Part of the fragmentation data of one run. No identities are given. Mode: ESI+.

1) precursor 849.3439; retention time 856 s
69.0334 3, 155.0698 5, 281.0988 4, 299.1104 3, 367.1368 9, 385.1462 5
453.1727 8, 471.1850 3, 539.2106 4, 625.2487 3, 846.3350 4, 846.8369 6
847.3375 4, 849.3426 100

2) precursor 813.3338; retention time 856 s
155.0712 3, 281.1015 3, 367.1354 5, 381.1511 3, 385.1465 3, 471.1838 2
810.3188 4, 810.8254 6, 811.3275 5, 813.3306 100

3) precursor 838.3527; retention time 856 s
69.0334 42, 87.0437 7, 155.0703 100, 156.0738 10, 173.0808 27, 241.1065 19
259.1175 21, 327.1444 7, 345.1535 16, 431.1911 6, 700.2897 5, 795.3317 9
795.8358 6, 838.3541 10

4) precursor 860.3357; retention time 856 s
217.0451 3, 281.0983 5, 303.0811 7, 367.1357 8, 389.1190 16, 475.1539 8
561.1926 4, 731.2829 5, 817.3094 6, 857.3270 5, 857.8275 7, 858.3297 6
858.8262 4, 860.3333 100

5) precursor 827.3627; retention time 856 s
69.0334 24, 155.0704 100, 156.0744 8, 173.0812 11, 241.1072 18, 259.1182 13
327.1447 6, 345.1539 12, 431.1924 6, 517.2252 4, 603.2642 3, 689.2996 4
824.3212 6, 824.8266 7

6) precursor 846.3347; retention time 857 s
69.0332 32, 87.0438 9, 155.0703 55, 173.0811 11, 281.1008 14, 367.1375 19
401.1103 14, 453.1728 15, 469.1407 13, 487.1505 9, 539.2093 9, 555.1760 9
711.2795 9, 846.3331 100

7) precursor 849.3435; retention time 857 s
69.0335 3, 155.0708 4, 281.1006 4, 299.1108 3, 367.1367 8, 385.1474 5
453.1735 7, 471.1838 3, 539.2109 4, 625.2479 3, 846.3331 4, 846.8367 6
847.3384 4, 849.3422 100

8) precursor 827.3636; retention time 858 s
69.0335 22, 155.0704 100, 156.0733 8, 173.0811 11, 241.1075 19, 259.1176 13
327.1446 6, 345.1548 10, 431.1905 6, 603.2631 4, 689.3003 4, 824.3240 5
824.8240 7, 825.3250 4

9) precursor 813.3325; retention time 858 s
155.0701 2, 281.1030 4, 299.1102 3, 367.1379 5, 385.1491 3, 453.1719 3
810.3273 6, 810.8307 7, 811.3284 5, 813.3326 100

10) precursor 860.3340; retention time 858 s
281.1008 5, 303.0814 8, 367.1375 6, 389.1189 13, 475.1544 7, 561.1903 5
731.2766 5, 817.3156 5, 817.8150 5, 857.3251 6, 857.8288 6, 858.3287 7
858.8267 4, 860.3344 100

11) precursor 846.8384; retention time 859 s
69.0339 17, 155.0703 45, 281.0991 20, 367.1355 37, 385.1470 17, 401.1115 15
453.1735 30, 469.1399 17, 471.1841 18, 539.2111 23, 625.2447 16, 711.2814 17
797.3183 15, 846.8373 100

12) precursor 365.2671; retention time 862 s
365.1939 31, 365.2664 100

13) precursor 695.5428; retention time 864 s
353.2667 18, 354.2704 4, 365.1948 10, 365.2664 100, 366.2696 18

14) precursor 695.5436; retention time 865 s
353.2670 22, 354.2668 4, 365.1937 10, 365.2663 100, 366.2702 21

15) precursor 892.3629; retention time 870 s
69.0337 1, 155.0707 3, 281.0997 2, 367.1373 4, 385.1465 3, 453.1736 4
471.1848 2, 539.2090 3, 711.2860 1, 889.3503 3, 889.8564 4, 890.3585 3
890.8556 1, 892.3599 100

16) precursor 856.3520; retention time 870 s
155.0712 2, 367.1363 2, 853.3394 3, 853.8498 4, 856.3503 100

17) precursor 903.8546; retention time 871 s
303.0815 4, 367.1343 5, 389.1178 11, 475.1561 6, 561.1927 5, 647.2321 4
731.2811 4, 774.2979 4, 860.3354 7, 860.8331 6, 900.8456 8, 901.3472 6
901.8412 4, 903.8535 100

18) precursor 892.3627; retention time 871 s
155.0706 4, 281.0991 2, 367.1366 5, 385.1476 3, 453.1724 5, 471.1839 3
539.2093 4, 557.2211 2, 625.2476 2, 797.3182 2, 889.3553 3, 889.8560 4
890.3580 3, 892.3617 100

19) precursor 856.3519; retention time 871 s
69.0332 1, 155.0708 2, 281.1003 2, 367.1378 2, 385.1474 2, 453.1746 2
471.1857 1, 853.3438 3, 853.8461 5, 854.3473 4, 856.3499 100

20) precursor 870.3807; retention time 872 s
69.0334 19, 155.0705 100, 156.0741 8, 173.0815 12, 241.1080 22, 242.1113 4
259.1185 12, 327.1447 8, 345.1557 11, 431.1917 6, 517.2280 4, 867.3412 9
867.8411 10, 868.3445 6

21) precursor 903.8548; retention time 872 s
281.1014 4, 303.0823 6, 367.1356 5, 389.1193 13, 475.1565 9, 561.1902 5
647.2294 4, 774.2969 4, 774.8035 4, 860.3361 6, 860.8343 6, 900.8460 6
901.3449 6, 903.8524 100

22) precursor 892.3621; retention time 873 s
155.0706 3, 281.0999 2, 367.1362 5, 385.1467 3, 453.1727 5, 471.1843 3
539.2092 4, 625.2460 3, 711.2822 2, 797.3191 2, 889.3508 3, 889.8562 4
890.3579 3, 892.3589 100

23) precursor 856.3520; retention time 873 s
69.0333 1, 155.0697 2, 281.0998 2, 367.1363 2, 381.1511 1, 385.1463 2
453.1725 2, 471.1900 1, 539.2126 1, 853.3398 4, 853.8434 5, 854.3438 3
854.8448 2, 856.3496 100

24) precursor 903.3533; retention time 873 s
281.0992 3, 303.0817 5, 367.1351 6, 389.1179 11, 475.1544 8, 561.1890 4
774.2963 3, 860.3310 4, 860.8367 5, 900.3426 5, 900.8430 5, 901.3488 5
901.8447 3, 903.3503 100

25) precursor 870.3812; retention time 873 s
69.0335 21, 155.0701 100, 156.0739 7, 173.0811 11, 241.1070 23, 259.1173 14
327.1436 9, 345.1549 14, 431.1918 6, 517.2294 4, 689.2991 5, 867.3395 13
867.8410 14, 868.3444 10

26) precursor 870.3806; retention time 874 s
69.0334 20, 155.0703 100, 156.0749 7, 173.0806 12, 241.1075 24, 242.1100 4
259.1179 14, 327.1441 10, 345.1549 13, 431.1918 6, 867.3421 18, 867.8439 21
868.3440 15, 868.8461 5

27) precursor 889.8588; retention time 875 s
69.0335 20, 155.0703 59, 281.0984 13, 367.1358 27, 383.1019 11, 385.1473 20
401.1105 13, 453.1725 27, 469.1389 15, 471.1818 16, 487.1502 14, 539.2102 22
797.3195 15, 889.8560 100

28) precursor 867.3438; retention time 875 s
69.0339 12, 155.0705 60, 173.0806 6, 241.1078 13, 259.1188 10, 303.0821 6
327.1458 6, 345.1550 6, 389.1190 8, 431.1927 4, 475.1557 5, 517.2258 4
824.3228 6, 867.3408 100

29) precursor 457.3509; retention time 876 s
130.0652 3, 144.0818 8, 168.0803 5, 182.0985 3, 438.3358 10, 439.3389 6
455.3620 9, 457.3492 100

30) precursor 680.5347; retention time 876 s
231.1435 5, 350.2581 24, 350.7596 9, 353.2661 100, 354.2700 21, 515.3956 14
515.8972 8

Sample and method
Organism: Burkholderia cenocepacia
Instrument: impact II
Medium: synthetic CF sputum medium (SCFM2)
Method: positive mode, impact II
Genotype: wild type
Strain: J2315
Dataset: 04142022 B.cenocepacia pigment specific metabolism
